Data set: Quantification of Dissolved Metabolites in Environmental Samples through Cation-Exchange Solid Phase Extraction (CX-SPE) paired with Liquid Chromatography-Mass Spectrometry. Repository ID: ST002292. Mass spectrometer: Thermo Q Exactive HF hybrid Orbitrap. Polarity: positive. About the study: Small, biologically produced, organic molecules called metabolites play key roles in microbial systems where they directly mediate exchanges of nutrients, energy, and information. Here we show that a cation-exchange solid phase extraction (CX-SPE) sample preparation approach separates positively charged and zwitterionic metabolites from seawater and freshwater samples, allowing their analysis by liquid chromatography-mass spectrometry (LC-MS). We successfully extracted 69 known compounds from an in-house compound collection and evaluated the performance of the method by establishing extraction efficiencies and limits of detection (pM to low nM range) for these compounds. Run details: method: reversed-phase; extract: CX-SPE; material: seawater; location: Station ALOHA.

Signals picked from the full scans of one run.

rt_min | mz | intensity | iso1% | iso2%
0.97 | 266.175 | 6.9e4 | - | -
0.97 | 167.549 | 2.7e5 | - | -
0.97 | 188.563 | 2.4e5 | - | -
0.97 | 260.095 | 1.2e5 | - | -
0.97 | 184.986 | 1.1e5 | - | -
0.97 | 173.020 | 9.5e4 | - | -
0.97 | 183.989 | 8.3e4 | - | -
0.97 | 354.033 | 6.8e4 | - | -
0.98 | 128.019 | 3.4e5 | - | -
0.98 | 184.003 | 1.5e5 | - | -
0.98 | 237.000 | 9.7e4 | - | -
0.98 | 160.987 | 9.0e4 | - | -
0.98 | 177.552 | 8.4e4 | - | -
0.98 | 147.990 | 8.2e4 | - | -
0.98 | 247.129 | 7.1e4 | - | -
0.98 | 218.975 | 3.6e5 | - | -
0.98 | 169.097 | 3.3e5 | - | -
0.98 | 99.513 | 2.1e5 | - | -
0.98 | 337.017 | 1.4e5 | - | -
0.98 | 243.105 | 1.2e5 | - | -
0.98 | 298.042 | 1.1e5 | - | -
0.98 | 148.039 | 1.1e5 | - | -
0.98 | 258.080 | 7.9e4 | - | -
0.98 | 151.950 | 7.7e4 | - | -
0.98 | 195.993 | 7.3e4 | - | -
0.98 | 230.048 | 7.2e4 | - | -
0.99 | 150.014 | 4.3e5 | - | -
0.99 | 165.055 | 3.6e5 | - | -
0.99 | 255.011 | 3.3e5 | - | -
0.99 | 255.944 | 2.1e5 | - | -
0.99 | 165.046 | 2.0e5 | - | -
0.99 | 195.959 | 1.8e5 | - | -
0.99 | 214.143 | 1.7e5 | - | -
0.99 | 162.007 | 1.6e5 | - | -
0.99 | 282.170 | 1.6e5 | - | -
0.99 | 316.053 | 1.4e5 | - | -
0.99 | 218.012 | 1.1e5 | - | -
0.99 | 119.049 | 9.7e4 | - | -
0.99 | 147.044 | 9.6e4 | - | -
0.99 | 189.060 | 9.5e4 | - | -
0.99 | 167.963 | 9.4e4 | - | -
0.99 | 236.985 | 8.1e4 | - | -
0.99 | 234.947 | 6.9e4 | - | -
0.99 | 156.138 | 2.7e5 | - | -
0.99 | 153.066 | 2.7e5 | - | -
0.99 | 115.964 | 1.5e5 | - | -
0.99 | 123.081 | 1.0e5 | - | -
0.99 | 232.928 | 9.6e4 | - | -
0.99 | 139.087 | 8.9e4 | - | -
0.99 | 131.930 | 8.3e4 | - | -
0.99 | 350.012 | 7.8e4 | - | -
0.99 | 141.102 | 7.7e4 | - | -
0.99 | 142.034 | 7.6e4 | - | -
0.99 | 296.971 | 6.8e4 | - | -
0.99 | 138.995 | 6.8e4 | - | -
1.00 | 116.002 | 4.4e5 | - | -
1.00 | 142.086 | 3.5e5 | - | -
1.00 | 110.522 | 1.4e5 | - | -
1.00 | 149.953 | 1.4e5 | - | -
1.00 | 157.047 | 1.4e5 | - | -
1.00 | 100.025 | 1.2e5 | - | -
1.00 | 99.014 | 1.0e5 | - | -
1.00 | 159.113 | 9.1e4 | - | -
1.00 | 227.983 | 7.8e4 | - | -
1.00 | 142.123 | 6.8e4 | - | -
1.00 | 170.973 | 6.8e4 | - | -
1.00 | 156.066 | 4.2e5 | - | -
1.00 | 143.068 | 3.1e5 | - | -
1.00 | 91.028 | 1.3e5 | - | -
1.00 | 338.996 | 1.2e5 | - | -
1.00 | 145.000 | 1.1e5 | - | -
1.00 | 174.033 | 1.0e5 | - | -
1.00 | 192.102 | 9.1e4 | - | -
1.00 | 157.084 | 9.0e4 | - | -
1.00 | 159.059 | 7.5e4 | - | -
1.00 | 166.144 | 7.2e4 | - | -
1.01 | 222.113 | 4.2e5 | - | -
1.01 | 169.032 | 2.6e5 | - | -
1.01 | 101.071 | 1.9e5 | - | -
1.01 | 103.076 | 1.6e5 | - | -
1.01 | 228.032 | 1.3e5 | - | -
1.01 | 166.050 | 1.3e5 | - | -
1.01 | 229.155 | 8.1e4 | - | -
1.01 | 155.993 | 7.4e4 | - | -
1.01 | 231.105 | 1.7e5 | - | -
1.01 | 120.056 | 1.1e5 | - | -
1.01 | 179.082 | 1.1e5 | - | -
1.01 | 195.077 | 8.9e4 | - | -
1.01 | 452.959 | 7.6e4 | - | -
1.01 | 261.144 | 7.4e4 | - | -
1.02 | 127.075 | 1.4e5 | - | -
1.02 | 196.133 | 1.2e5 | - | -
1.02 | 207.089 | 1.1e5 | - | -
1.02 | 167.090 | 1.0e5 | - | -
1.02 | 92.523 | 9.3e4 | - | -
1.02 | 536.084 | 7.4e4 | - | -
1.02 | 202.144 | 7.4e4 | - | -
1.02 | 336.975 | 7.2e4 | - | -
1.03 | 140.071 | 4.0e5 | - | -
1.03 | 168.102 | 2.2e5 | - | -
1.03 | 224.493 | 8.3e4 | - | -
1.03 | 370.010 | 7.8e4 | - | -
1.03 | 119.090 | 7.4e4 | - | -
1.03 | 368.021 | 6.8e4 | - | -
1.03 | 281.974 | 3.8e5 | - | -
1.03 | 110.097 | 3.1e5 | - | -
1.03 | 250.108 | 2.9e5 | - | -
1.03 | 307.024 | 2.8e5 | - | -
1.03 | 524.995 | 2.5e5 | - | -
1.03 | 439.048 | 2.3e5 | - | -
1.03 | 345.991 | 2.1e5 | - | -
1.03 | 396.969 | 1.8e5 | - | -
1.03 | 495.057 | 1.7e5 | - | -
1.03 | 306.002 | 1.7e5 | - | -
1.03 | 355.976 | 1.6e5 | - | -
1.03 | 342.945 | 1.5e5 | - | -
1.03 | 137.023 | 1.5e5 | - | -
1.03 | 400.038 | 1.4e5 | - | -
1.03 | 157.097 | 1.4e5 | - | -
1.03 | 286.165 | 1.2e5 | - | -
1.03 | 240.159 | 1.2e5 | - | -
1.03 | 346.968 | 1.1e5 | - | -
1.03 | 485.017 | 1.0e5 | - | -
1.03 | 296.149 | 8.9e4 | - | -
1.03 | 171.113 | 8.5e4 | - | -
1.03 | 404.026 | 8.4e4 | - | -
1.03 | 122.037 | 7.5e4 | - | -
1.03 | 224.983 | 6.9e4 | - | -
1.04 | 327.980 | 3.4e5 | - | -
1.04 | 238.107 | 2.6e5 | - | -
1.04 | 456.075 | 2.6e5 | - | -
1.04 | 220.027 | 2.4e5 | - | -
1.04 | 329.018 | 2.3e5 | - | -
1.04 | 302.488 | 2.0e5 | - | -
1.04 | 542.022 | 2.0e5 | - | -
1.04 | 250.144 | 1.8e5 | - | -
1.04 | 246.965 | 1.5e5 | - | -
1.04 | 325.034 | 1.5e5 | - | -
1.04 | 477.979 | 1.4e5 | - | -
1.04 | 444.003 | 1.1e5 | - | -
1.04 | 383.971 | 1.1e5 | - | -
1.04 | 314.949 | 9.8e4 | - | -
1.04 | 315.957 | 9.7e4 | - | -
1.04 | 483.968 | 9.5e4 | - | -
1.04 | 209.043 | 8.9e4 | - | -
1.04 | 294.980 | 8.5e4 | - | -
1.04 | 251.103 | 8.5e4 | - | -
1.04 | 266.102 | 8.5e4 | - | -
1.04 | 469.980 | 8.0e4 | - | -
1.04 | 355.018 | 7.7e4 | - | -
1.04 | 313.991 | 3.2e5 | - | -
1.04 | 237.054 | 2.2e5 | - | -
1.04 | 678.989 | 2.1e5 | - | -
1.04 | 516.968 | 2.0e5 | - | -
1.04 | 505.951 | 1.3e5 | - | -
1.04 | 311.493 | 1.3e5 | - | -
1.04 | 97.076 | 1.0e5 | - | -
1.04 | 461.030 | 7.8e4 | - | -
1.04 | 295.129 | 7.3e4 | - | -
1.04 | 240.948 | 7.0e4 | - | -
1.05 | 141.034 | 3.2e5 | - | -
1.05 | 380.000 | 2.6e5 | - | -
1.05 | 334.978 | 2.4e5 | - | -
1.05 | 348.050 | 2.1e5 | - | -
1.05 | 272.092 | 2.0e5 | - | -
1.05 | 125.060 | 1.7e5 | - | -
1.05 | 332.002 | 1.5e5 | - | -
1.05 | 183.077 | 1.5e5 | - | -
1.05 | 326.994 | 1.1e5 | - | -
1.05 | 181.097 | 1.1e5 | - | -
1.05 | 113.071 | 8.8e4 | - | -
1.05 | 238.144 | 7.6e4 | - | -
1.05 | 124.048 | 6.9e4 | - | -
1.05 | 154.050 | 2.7e5 | - | -
1.05 | 126.092 | 1.7e5 | - | -
1.05 | 137.071 | 1.5e5 | - | -
1.06 | 113.024 | 2.4e5 | - | -
1.06 | 119.031 | 1.9e5 | - | -
1.06 | 173.012 | 1.2e5 | - | -
1.06 | 141.066 | 1.0e5 | - | -
1.06 | 107.523 | 8.8e4 | - | -
1.06 | 144.982 | 8.5e4 | - | -
1.06 | 196.028 | 3.2e5 | - | -
1.06 | 398.022 | 2.3e5 | - | -
1.06 | 128.036 | 1.4e5 | - | -
1.06 | 116.529 | 1.3e5 | - | -
1.06 | 232.154 | 1.0e5 | - | -
1.06 | 153.041 | 9.9e4 | - | -
1.06 | 139.544 | 7.8e4 | - | -
1.06 | 285.145 | 7.1e4 | - | -
1.07 | 194.045 | 1.4e5 | - | -
1.07 | 311.124 | 7.4e4 | - | -
1.07 | 115.076 | 4.2e5 | - | -
1.07 | 228.160 | 3.5e5 | - | -
1.07 | 133.086 | 3.4e5 | - | -
1.07 | 177.112 | 1.8e5 | - | -
1.07 | 279.075 | 1.7e5 | - | -
1.07 | 173.092 | 8.1e4 | - | -
1.07 | 127.050 | 7.9e4 | - | -
1.07 | 137.552 | 7.1e4 | - | -
